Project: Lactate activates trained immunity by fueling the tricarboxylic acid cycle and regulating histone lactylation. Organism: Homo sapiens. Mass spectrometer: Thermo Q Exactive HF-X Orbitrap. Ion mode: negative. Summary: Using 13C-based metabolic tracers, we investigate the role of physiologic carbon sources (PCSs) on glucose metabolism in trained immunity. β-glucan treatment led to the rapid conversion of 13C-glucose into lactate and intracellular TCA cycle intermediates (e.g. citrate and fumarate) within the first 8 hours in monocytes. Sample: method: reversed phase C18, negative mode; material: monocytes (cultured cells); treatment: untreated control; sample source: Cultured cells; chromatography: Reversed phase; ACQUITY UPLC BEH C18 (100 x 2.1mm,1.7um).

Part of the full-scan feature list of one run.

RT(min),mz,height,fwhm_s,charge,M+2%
6.98,532.2229,3.4e3,4,-,-
6.99,412.1984,1.9e3,5,-,-
6.99,397.1505,1.9e3,6,-,-
7.00,439.2344,2.3e3,10,-,-
7.00,438.2224,3.0e3,5,-,-
7.01,458.8788,2.1e3,4,-,-
7.02,506.0482,1.2e4,4,1,33
7.02,528.0300,6.8e3,3,1,33
7.02,460.8903,4.6e3,10,-,-
7.02,528.8775,2.9e3,17,-,-
7.02,524.8760,2.8e3,17,-,-
7.02,642.3103,2.6e3,5,1,-
7.02,430.1355,2.0e3,5,-,-
7.02,396.8921,1.9e3,14,-,-
7.03,526.2792,3.7e3,4,-,-
7.03,468.9062,3.0e3,27,-,-
7.04,421.1879,1.4e4,5,1,-
7.04,411.1590,3.2e3,4,1,40
7.04,406.8675,3.0e3,25,-,-
7.04,522.8603,2.6e3,10,-,-
7.04,464.2776,1.9e3,11,-,-
7.05,434.8845,1.8e3,4,-,-
7.06,616.2944,5.6e3,4,1,-
7.06,465.1461,3.6e3,4,-,-
7.06,498.2176,3.6e3,15,1,-
7.06,423.0346,2.6e3,2,-,-
7.06,401.1745,2.3e3,5,-,-
7.06,448.0643,2.0e3,3,-,-
7.06,584.2687,4.6e3,5,1,-
7.06,594.2270,1.9e3,5,-,-
7.06,470.2229,1.8e3,3,-,-
7.07,634.2364,3.5e3,4,1,-
7.07,429.2060,2.4e3,6,-,-
7.07,444.2223,2.4e3,2,-,-
7.07,478.2303,2.2e3,6,-,-
7.08,536.2668,1.8e4,3,1,-
7.08,604.2555,1.6e4,4,1,-
7.08,451.2324,1.1e4,4,1,-
7.08,614.2129,7.3e3,4,1,-
7.08,640.2338,6.9e3,4,1,44
7.08,644.2467,5.7e3,3,1,-
7.08,430.2094,5.5e3,5,-,-
7.08,429.1591,5.1e3,4,-,-
7.08,574.3443,3.4e3,3,-,-
7.08,456.2250,3.0e3,18,-,-
7.08,633.1243,2.9e3,5,-,-
7.08,558.2932,2.7e3,5,-,-
7.08,451.2115,2.7e3,9,-,-
7.08,628.2687,2.6e3,4,-,-
7.08,617.1510,2.3e3,3,-,-
7.08,433.2085,2.3e3,4,-,-
7.08,626.2388,2.2e3,5,-,-
7.08,471.2080,2.1e3,4,-,-
7.08,482.1997,2.1e3,4,-,-
7.08,390.2013,2.0e3,9,-,-
7.08,464.3025,1.9e3,3,-,-
7.08,487.1182,1.8e3,3,-,-
7.09,572.2454,1.9e4,4,1,47
7.09,533.1961,9.8e3,4,1,-
7.09,443.1853,7.9e3,7,-,-
7.09,403.1903,6.9e3,6,1,29
7.09,455.1072,5.1e3,3,-,-
7.09,555.1805,4.6e3,5,1,-
7.09,565.1355,4.6e3,3,1,-
7.09,540.2808,4.3e3,3,1,-
7.09,419.1304,3.8e3,4,-,-
7.09,427.2519,3.3e3,3,-,-
7.09,527.1788,3.0e3,3,-,-
7.09,638.3350,2.9e3,6,1,-
7.09,634.2893,2.0e3,3,-,-
7.09,488.1948,2.0e3,4,-,-
7.09,614.3349,1.2e4,5,1,-
7.09,413.2193,9.8e3,7,1,25
7.09,414.2121,9.2e3,3,1,-
7.09,392.2298,7.7e3,3,-,-
7.09,455.1809,6.3e3,4,-,-
7.09,574.2809,6.1e3,5,1,-
7.09,497.1468,5.7e3,4,1,-
7.09,519.2196,4.2e3,5,-,-
7.09,441.1698,4.0e3,5,-,-
7.09,612.2554,3.0e3,3,-,-
7.09,481.1741,3.0e3,2,-,-
7.09,545.1506,3.0e3,3,-,-
7.09,449.1837,2.8e3,3,-,-
7.09,457.1043,2.6e3,4,-,-
7.09,598.2480,2.6e3,4,-,-
7.09,409.1796,2.5e3,3,-,-
7.09,451.1411,2.4e3,3,-,-
7.09,413.1863,2.3e3,5,-,-
7.09,413.1952,2.1e3,5,-,-
7.09,533.1842,2.1e3,5,-,-
7.09,550.2791,2.0e3,6,-,-
7.09,459.1918,1.9e3,5,-,-
7.09,418.2273,1.8e3,3,-,-
7.09,421.1276,1.8e3,3,-,-
7.09,415.2350,1.8e3,16,-,-
7.10,470.2044,6.4e3,7,-,-
7.10,549.1608,2.5e3,3,-,-
7.11,648.2476,4.2e3,4,-,-
7.11,602.2399,3.9e3,4,1,-
7.11,570.2300,2.7e3,4,-,-
7.11,591.1563,1.8e3,3,-,-
7.11,598.2826,4.4e3,4,1,-
7.11,587.1174,2.0e3,4,-,-
7.13,580.2583,1.3e4,5,1,-
7.13,597.2486,3.4e3,4,-,-
7.13,640.2937,2.0e3,4,-,-
7.13,437.2191,1.6e4,18,1,-
7.13,454.2093,1.3e4,14,1,-
7.13,429.1874,7.4e3,16,1,-
7.13,453.2143,4.0e3,11,-,-
7.13,618.3104,3.9e3,4,-,-
7.13,395.2063,3.8e3,5,-,-
7.13,422.1654,3.2e3,3,-,-
7.13,640.2537,1.8e3,7,-,-
7.13,458.8896,1.8e3,14,-,-
7.15,498.2905,1.5e4,3,1,-
7.15,558.8160,3.1e3,18,-,-
7.15,448.2353,2.7e3,4,-,-
7.15,642.3099,2.6e3,5,-,-
7.16,419.2049,4.6e3,10,-,-
7.16,534.2485,4.3e3,5,-,-
7.16,566.2761,1.9e3,33,-,-
7.17,398.8687,5.0e3,60,-,-
7.17,534.8434,2.6e3,44,-,-
7.17,441.0991,2.3e3,6,-,-
7.18,446.2502,3.3e3,5,-,-
7.18,639.1633,1.8e3,3,-,-
7.19,487.1914,8.7e3,5,1,-
7.19,429.1592,5.8e3,4,1,-
7.19,555.1802,5.8e3,5,1,-
7.19,497.1466,4.5e3,4,-,-
7.19,446.1959,4.5e3,4,1,-
7.19,630.3094,3.1e3,2,-,-
7.19,519.1288,2.4e3,4,-,-
7.19,400.1810,2.3e3,5,-,-
7.19,418.1882,2.1e3,3,-,-
7.19,445.2467,1.2e4,8,-,-
7.19,533.1964,1.2e4,5,1,-
7.19,414.2120,8.8e3,5,1,-
7.19,455.1807,6.8e3,4,1,27
7.19,601.1852,4.6e3,5,-,-
7.19,392.2299,4.1e3,5,-,-
7.19,523.1677,3.7e3,4,-,-
7.19,419.1304,3.6e3,4,-,-
7.19,509.1735,3.5e3,2,-,-
7.19,478.1915,3.4e3,4,1,-
7.19,623.1687,3.1e3,5,-,-
7.19,527.1792,3.1e3,3,-,-
7.19,455.1073,3.1e3,5,-,-
7.19,587.1171,2.4e3,5,-,-
7.19,510.2540,2.2e3,2,1,-
7.19,482.1995,2.1e3,6,-,-
7.19,459.1922,2.0e3,4,-,-
7.19,595.1684,1.9e3,3,-,-
7.19,471.1659,1.9e3,6,1,-
7.19,496.2750,1.8e3,4,-,-
7.20,565.1352,4.2e3,4,1,-
7.20,449.1837,2.7e3,4,-,-
7.20,549.1612,2.4e3,7,-,-
7.20,457.1043,2.0e3,4,-,-
7.20,481.1741,2.0e3,6,-,-
7.21,451.1412,2.4e3,4,-,-
7.21,467.2291,4.3e3,7,1,-
7.23,413.2195,4.2e3,7,-,-
7.23,405.0208,2.9e3,3,-,-
7.25,566.8167,2.2e3,12,-,-
7.25,471.3124,2.0e3,4,-,-
7.26,504.2395,3.1e3,4,-,-
7.26,401.1841,2.9e3,4,-,-
7.28,587.2082,4.7e3,4,-,-
7.28,423.2386,2.0e3,4,-,-
7.29,519.2196,1.0e4,4,1,-
7.29,441.2039,4.2e3,3,-,-
7.29,541.2014,2.5e3,3,-,-
7.29,466.2490,1.9e3,5,-,-
7.29,619.1472,1.9e3,3,-,-
7.29,421.2219,9.6e3,4,1,7
7.29,461.2416,5.4e3,4,-,-
7.29,419.2214,5.2e3,3,-,-
7.29,489.2091,4.9e3,4,-,-
7.29,551.1566,2.2e3,2,-,-
7.30,444.8743,4.9e3,53,-,-
7.30,468.2228,3.2e3,3,-,-
7.30,483.1698,2.4e3,4,-,-
7.30,557.1981,1.9e3,6,-,-
7.31,600.2980,7.0e3,5,1,-
7.31,452.8769,2.6e3,12,-,-
7.31,644.2634,2.2e3,4,-,-
7.31,536.8936,2.2e3,8,-,-
7.31,622.2823,2.1e3,4,-,-
7.33,450.8613,1.8e3,4,-,-
7.35,456.8276,1.8e3,19,-,-
7.35,422.9132,7.1e3,19,-,-
7.35,490.9007,5.6e3,17,-,-
7.35,568.8449,5.3e3,48,-,-
7.35,462.8792,4.2e3,14,-,-
7.35,424.9289,4.0e3,4,-,-
7.35,589.2635,3.9e3,12,-,-
7.35,593.1323,3.3e3,3,-,-
